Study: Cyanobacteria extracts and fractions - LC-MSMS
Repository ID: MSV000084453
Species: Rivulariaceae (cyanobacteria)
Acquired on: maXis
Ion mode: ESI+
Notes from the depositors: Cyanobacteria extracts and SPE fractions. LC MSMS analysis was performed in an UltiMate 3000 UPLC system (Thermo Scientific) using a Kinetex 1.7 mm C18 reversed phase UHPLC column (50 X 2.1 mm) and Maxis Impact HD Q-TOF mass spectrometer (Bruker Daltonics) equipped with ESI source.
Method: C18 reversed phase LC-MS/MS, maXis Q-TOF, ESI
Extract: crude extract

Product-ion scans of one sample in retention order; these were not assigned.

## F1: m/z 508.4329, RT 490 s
mz,intensity
464.3756,32
463.3736,100
446.3654,28
445.3618,94
418.3688,14
417.3662,45
373.3017,14
348.3237,12
347.3217,33
320.2917,10
319.2885,25
301.2764,9
177.0685,16
167.0470,13
139.0489,100
127.0471,42
125.0310,12
123.0531,9

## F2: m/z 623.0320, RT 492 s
mz,intensity
623.0313,100
558.0160,28
541.0047,10
540.0038,82
477.9851,29
475.9871,17
457.9781,4
455.9822,15
415.9647,11
413.9701,10
393.9633,18
355.0610,4
353.9459,4
351.9499,7
333.9408,4
331.9433,8
291.9250,4
289.9291,5

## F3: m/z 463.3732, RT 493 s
mz,intensity
445.3557,23
417.3664,27
397.3501,17
301.0455,16
300.0495,29
299.0499,100
281.0369,32
266.9840,14
227.0230,15
226.0272,19
225.0261,95
224.0466,19
223.0460,46
207.0134,30
177.0681,16
149.0297,15
139.0492,78
127.0477,16

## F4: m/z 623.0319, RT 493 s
mz,intensity
623.0315,100
558.0151,26
541.0052,10
540.0036,80
478.9826,4
477.9852,29
475.9893,19
457.9782,5
455.9820,15
415.9655,11
413.9695,12
393.9635,20
373.9569,4
355.0602,4
351.9510,6
331.9426,10
291.9262,4
289.9301,4

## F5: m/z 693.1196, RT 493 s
mz,intensity
693.1187,100
691.5195,2
691.4778,2
690.5323,1
633.1492,1
421.3052,2
420.3063,5
417.0293,2
415.0290,1
393.2751,2
392.2721,8
359.0209,1
357.0541,1
301.0451,1
299.0521,1
266.2417,1
134.0692,1
128.0427,15

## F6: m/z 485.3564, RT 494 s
mz,intensity
485.3563,100
483.4650,3
483.3440,14
482.4487,7
482.3485,4
443.3287,5
442.3130,4
441.3158,7
255.2352,5
254.2318,22
228.2135,5
184.0984,3
175.0345,4
136.0926,4
121.0704,5
107.0538,5
105.0383,3
67.0163,4

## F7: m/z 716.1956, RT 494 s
mz,intensity
714.5487,13
713.5362,18
534.4877,18
518.4860,8
517.4760,9
516.4756,23
442.2887,9
431.3175,9
418.2879,14
414.2560,12
403.2852,8
280.2488,16
272.2426,8
263.2414,22
262.2389,100
250.2373,9
150.0260,10
128.0427,22

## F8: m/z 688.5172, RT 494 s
mz,intensity
489.0529,25
420.3047,18
419.9874,19
418.9877,43
416.0306,18
415.0287,37
400.9754,25
395.3282,28
394.3243,100
392.2737,33
359.0198,29
355.0606,28
299.0488,43
283.2657,26
282.2657,95
265.2380,61
223.0464,49
128.0426,68

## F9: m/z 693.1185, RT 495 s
mz,intensity
693.1183,100
691.5293,1
633.1440,1
491.0544,1
420.9908,1
420.3029,2
417.0313,1
411.3553,1
393.2737,1
392.2698,3
361.0175,1
357.0565,1
299.0467,1
265.2364,1
262.2405,1
223.0457,1
134.0702,1
128.0428,6

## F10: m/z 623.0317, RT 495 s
mz,intensity
623.0314,100
558.0151,30
541.0074,8
540.0034,80
478.9850,4
477.9848,30
475.9899,20
457.9760,4
455.9827,18
415.9657,12
413.9700,9
393.9635,17
355.0609,4
353.9452,4
351.9491,5
331.9431,7
289.9302,5

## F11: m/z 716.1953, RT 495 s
mz,intensity
714.5219,7
713.5320,9
713.1690,8
697.5422,6
696.5466,7
581.0745,7
534.4852,17
517.4794,9
516.4749,25
394.3227,8
359.0202,6
355.0617,6
299.0469,6
280.2512,12
272.2456,6
263.2419,18
262.2374,100
250.2369,14

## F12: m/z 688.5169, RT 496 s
mz,intensity
429.0822,26
418.9880,30
415.0305,21
371.0925,23
366.2905,21
361.0179,20
360.0195,29
359.0203,59
357.0577,29
356.0617,40
355.0597,100
341.0076,29
299.0487,42
284.9958,33
254.2318,21
225.0255,28
223.0460,58
167.0321,20
